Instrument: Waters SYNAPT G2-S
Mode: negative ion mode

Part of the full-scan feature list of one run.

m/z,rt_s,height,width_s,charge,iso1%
604.870,313,2.2e2,18,-,-
582.879,314,9.9e2,207,-,-
208.961,314,4.4e2,13,-,-
245.878,314,3.3e2,21,-,-
430.835,314,2.9e2,4,-,-
210.904,314,2.7e2,14,-,-
164.036,314,2.5e2,10,-,-
226.966,314,2.4e2,26,-,-
232.915,314,2.1e2,10,-,-
254.927,315,3.9e2,14,-,-
372.900,315,3.3e2,20,-,-
497.816,315,3.1e2,12,-,-
143.072,315,2.5e2,10,-,-
211.060,315,2.1e2,7,-,-
216.944,316,2.5e2,22,-,-
322.862,316,2.4e2,20,-,-
241.885,316,2.4e2,7,-,-
237.871,317,2.9e2,44,-,-
760.819,317,2.4e2,15,-,-
421.810,318,4.0e2,7,1,42
113.989,318,3.7e2,42,-,-
466.850,318,2.9e2,8,-,-
240.927,318,2.4e2,9,-,-
557.787,318,2.3e2,9,-,-
792.859,318,2.0e2,35,-,-
298.942,319,1.1e3,250,-,-
534.875,319,4.3e2,27,-,-
460.869,319,3.3e2,38,-,-
559.793,319,2.4e2,5,-,-
738.798,319,2.2e2,10,-,-
716.811,319,2.1e2,7,-,-
322.910,320,4.2e2,6,-,-
496.887,320,3.1e2,22,-,-
416.894,320,3.0e2,10,-,-
360.973,320,2.5e2,54,-,-
439.821,320,2.3e2,32,-,-
324.865,320,2.1e2,7,-,-
261.888,320,2.0e2,9,-,-
162.955,320,1.9e2,22,-,-
102.957,322,6.2e2,126,-,-
728.847,322,3.0e2,51,-,-
157.087,323,7.9e2,4,-,-
286.937,323,2.8e2,31,-,-
146.939,323,2.8e2,23,-,-
502.900,324,4.3e2,31,-,-
254.925,324,3.1e2,5,-,-
290.885,324,2.8e2,40,-,-
181.976,324,2.8e2,63,-,-
491.801,324,2.4e2,15,-,-
376.878,324,2.4e2,6,-,-
214.913,324,2.4e2,16,-,-
434.904,324,2.2e2,23,-,-
580.839,325,4.6e2,20,-,-
86.977,325,3.2e2,18,-,-
754.805,325,2.6e2,18,-,-
311.935,325,2.2e2,20,-,-
284.265,325,2.2e2,10,-,-
129.975,325,2.1e2,14,-,-
224.938,326,1.2e3,170,-,-
385.873,326,4.1e2,6,-,-
324.897,326,2.8e2,15,-,-
451.883,326,2.3e2,24,-,-
602.818,326,2.1e2,9,-,-
724.870,327,3.3e2,26,-,-
297.900,327,2.9e2,27,-,-
576.861,327,2.8e2,65,-,-
556.880,327,2.7e2,11,-,-
241.884,327,2.3e2,7,-,-
722.830,328,4.4e2,22,-,-
118.966,328,3.3e2,24,-,-
160.976,328,2.2e2,19,-,-
303.234,328,2.0e2,24,-,-
482.856,328,2.0e2,26,-,-
452.881,328,2.0e2,14,-,-
229.940,329,6.8e2,7,-,-
111.082,329,5.3e2,8,-,-
399.023,329,4.2e2,9,-,-
550.839,329,4.1e2,10,-,-
232.914,329,2.6e2,8,-,-
318.952,329,2.2e2,29,-,-
94.980,329,2.1e2,16,-,-
263.050,330,1.2e3,7,-,-
331.037,330,5.3e2,7,-,-
257.034,330,3.4e2,7,-,-
354.924,330,3.4e2,11,-,-
165.979,330,2.6e2,7,-,-
245.893,330,2.6e2,10,-,-
467.012,330,2.1e2,8,-,-
456.898,331,7.4e2,95,-,-
654.843,331,5.5e2,32,-,-
602.862,331,4.2e2,13,-,-
430.839,331,3.6e2,20,-,-
790.811,331,3.2e2,14,-,-
738.805,331,2.6e2,16,-,-
258.916,331,2.6e2,23,-,-
489.801,332,3.2e2,38,-,-
566.813,332,2.5e2,10,-,-
178.051,332,2.2e2,66,-,-
196.921,332,2.2e2,30,-,-
512.852,334,5.0e2,38,-,-
